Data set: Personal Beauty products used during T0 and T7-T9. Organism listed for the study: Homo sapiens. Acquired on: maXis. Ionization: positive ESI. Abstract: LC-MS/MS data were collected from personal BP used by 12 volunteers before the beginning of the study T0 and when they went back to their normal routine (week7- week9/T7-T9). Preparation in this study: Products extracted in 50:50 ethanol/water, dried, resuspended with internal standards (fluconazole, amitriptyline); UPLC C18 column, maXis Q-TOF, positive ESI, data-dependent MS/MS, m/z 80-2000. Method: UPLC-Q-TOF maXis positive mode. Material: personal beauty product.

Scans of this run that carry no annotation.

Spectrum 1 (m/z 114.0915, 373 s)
95.0477(2651)
114.0924(10000)

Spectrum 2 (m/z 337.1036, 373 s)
98.9873(2576)
138.0476(1616)
140.1342(1437)
169.0855(3713)
241.8796(2036)
249.0838(2036)
250.2272(898)
253.9453(2156)
263.3252(2695)
270.8135(4131)
281.0035(2335)
286.0681(2216)
295.1674(2576)
298.1497(2455)
308.8439(3232)
308.8998(2216)
312.8958(3354)
315.2175(1257)
320.0857(1018)
321.8950(2993)
337.1027(10000)

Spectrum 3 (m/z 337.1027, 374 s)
125.0324(2644)
166.9878(5142)
190.0964(3857)
199.8641(3643)
233.1876(2285)
247.1172(2856)
258.8633(1500)
290.1408(5142)
294.9077(4143)
319.0976(2856)
319.2964(3000)
337.1040(10000)

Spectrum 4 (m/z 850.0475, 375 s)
89.0705(4839)
181.0572(6211)
194.0555(2339)
226.9459(4517)
227.2005(4194)
347.1201(5405)
431.9349(3064)
454.0168(3953)
454.8602(5405)
610.9866(2339)
616.0239(3792)
649.2525(3792)
681.2872(3306)
683.4683(2178)
693.9808(2822)
746.9533(4678)
763.3529(4919)
806.3725(3225)
808.0076(10000)
809.0053(2903)
831.3224(2822)
850.0372(3547)

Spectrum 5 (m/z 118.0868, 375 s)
99.4704(3130)
118.0867(10000)

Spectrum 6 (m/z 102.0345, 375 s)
79.0184(4797)
84.9613(4553)
88.0202(10000)
91.0230(1382)
97.0273(5205)
97.0427(3821)
100.0303(5527)
100.0522(5771)

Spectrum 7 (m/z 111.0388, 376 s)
78.0406(5581)
82.9974(4263)
87.0034(10000)
88.0227(5967)
89.0105(5659)
90.0054(4573)
91.0325(3257)
96.0107(9766)
97.0055(4187)
97.0329(3877)
99.0109(6045)
100.0323(4187)
100.9590(2869)

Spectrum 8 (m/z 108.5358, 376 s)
87.0020(2362)
88.5104(2913)
89.5082(6538)
89.5891(433)
97.5123(2874)
97.7568(433)
98.5116(10000)
98.7658(827)
98.8429(709)
106.0923(944)

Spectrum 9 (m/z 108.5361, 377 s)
78.0003(2169)
87.0046(2029)
97.5132(1887)
98.0111(2085)
98.3258(2197)
98.4520(1381)
98.5114(10000)
98.7520(676)
98.7896(451)
99.5319(1719)
100.2234(1324)

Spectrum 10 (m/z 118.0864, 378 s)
116.8032(590)
118.0635(1738)
118.0854(10000)
118.1888(623)

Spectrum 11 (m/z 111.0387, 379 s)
79.0185(7501)
79.0308(3027)
87.0021(2368)
88.0231(10000)
89.0031(8816)
90.0056(5000)
97.0056(7896)
97.9871(7370)
98.8766(9737)
99.0150(5000)

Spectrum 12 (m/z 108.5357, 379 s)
87.0021(7100)
95.0323(8115)
98.0127(10000)
102.8576(3767)

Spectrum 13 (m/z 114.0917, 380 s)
101.0410(1831)
114.0908(10000)

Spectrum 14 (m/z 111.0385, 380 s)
77.9950(8677)
87.0020(8237)
88.0268(7939)
99.0129(10000)
99.0565(3823)
99.9569(6030)
100.1000(4707)
102.1130(5146)

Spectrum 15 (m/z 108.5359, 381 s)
84.0823(7178)
87.0043(10000)
90.9473(6470)
96.0076(6235)
98.0126(8589)
99.9032(3411)

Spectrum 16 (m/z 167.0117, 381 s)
84.9614(10000)
107.0529(1270)
108.9993(2698)
124.0830(3650)
125.1571(2805)
125.9858(2910)
131.9250(1799)
133.0347(952)
143.9941(2910)
157.0346(2646)

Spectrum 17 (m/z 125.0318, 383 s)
97.9890(7998)
109.0823(10000)

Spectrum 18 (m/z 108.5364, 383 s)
77.9985(2317)
87.0039(2656)
88.5703(1526)
97.5133(3220)
98.5127(10000)
99.0170(1808)
99.6708(735)

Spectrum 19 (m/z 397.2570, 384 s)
140.0683(3064)
149.1297(936)
207.9256(1447)
220.9338(2426)
235.0187(1447)
242.0651(2000)
246.9892(1702)
247.0954(1277)
259.8174(1107)
261.8562(2808)
297.2921(1447)
315.1786(1915)
333.3697(1873)
343.0211(1958)
349.9222(1489)
357.2263(1787)
361.2845(1958)
397.2549(10000)

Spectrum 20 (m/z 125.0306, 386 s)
84.9651(10000)
103.0290(6754)
125.0309(8783)

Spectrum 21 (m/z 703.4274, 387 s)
177.1148(3474)
233.1969(3220)
239.1635(4407)
253.9360(3306)
255.2460(5337)
273.1842(4915)
287.1520(3474)
305.2040(3560)
339.0235(3645)
356.2091(3982)
372.8670(3645)
393.2060(5000)
423.8017(3306)
474.2137(3899)
506.4232(5591)
531.1442(3474)
644.8488(5762)
646.0963(3728)
673.3720(3474)
684.9979(3899)
691.5903(7036)
703.4254(10000)

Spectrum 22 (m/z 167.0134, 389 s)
83.0808(4504)
102.9745(4504)
105.0670(4055)
124.0143(5225)
125.9835(10000)
134.0225(5493)
140.9709(3784)
151.0123(5674)
163.0932(5674)

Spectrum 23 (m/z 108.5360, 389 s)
87.0039(5000)
97.5126(4839)
98.0106(5483)
98.5113(10000)

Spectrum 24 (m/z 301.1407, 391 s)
90.9757(1936)
115.9583(1098)
133.0852(1849)
161.0231(1879)
173.8703(1648)
201.0352(1763)
208.9992(1185)
214.0590(462)
238.8562(781)
245.0810(1849)
245.1152(1272)
252.9675(925)
259.2635(723)
261.0592(1387)
262.2168(1445)
263.9580(1387)
265.2127(607)
274.1576(1011)
295.8578(1619)
301.1447(10000)

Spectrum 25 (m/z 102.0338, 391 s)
79.0167(10000)
84.9577(1982)
88.0230(4915)
89.1194(1466)
97.0271(5947)

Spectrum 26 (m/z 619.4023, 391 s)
131.0655(3503)
255.2233(4187)
265.1706(2991)
277.0950(3931)
305.1310(3418)
314.0856(4016)
338.1089(5640)
339.1149(3076)
339.2760(3333)
349.0825(3162)
372.2376(3674)
374.0271(2820)
393.2138(3931)
445.0521(2820)
462.0071(2563)
489.1743(2820)
509.2993(3503)
540.0003(3247)
592.3312(3674)
597.0385(4529)
612.3737(3247)
619.4061(10000)

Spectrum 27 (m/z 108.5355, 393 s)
79.0166(10000)
87.0020(4629)
89.0049(8706)
98.0146(2964)

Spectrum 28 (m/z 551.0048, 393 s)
150.9879(3359)
167.1035(4351)
183.1014(5342)
198.9434(3740)
227.0958(3665)
227.2036(4121)
255.2332(6030)
302.9782(3511)
343.9938(3206)
346.9906(3894)
385.2909(3281)
393.8604(5342)
419.1772(3206)
485.2993(3740)
498.5043(3665)
513.3403(3130)
526.9902(10000)
527.9899(3816)
531.3180(3130)
531.5021(5190)
540.0047(4351)
540.5037(3894)

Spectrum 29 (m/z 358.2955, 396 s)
123.1302(1039)
163.0766(1936)
170.1522(1577)
171.1416(1649)
172.1417(2151)
186.9248(1936)
214.1786(10000)
215.1814(2186)
215.2034(1971)
216.2400(1255)
232.1960(2294)
233.1937(1792)
239.0404(1899)
254.9442(1290)
280.7702(1613)
280.7935(502)
310.8700(681)
356.3214(1505)

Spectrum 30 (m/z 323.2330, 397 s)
98.9830(10000)
113.1326(3948)
120.9888(2683)
229.1103(2632)
238.9173(3630)
257.9716(2106)
267.1487(3000)
279.1402(2421)
287.1415(1053)
300.9571(3105)
301.1399(2527)
303.0265(2527)
306.0342(2316)
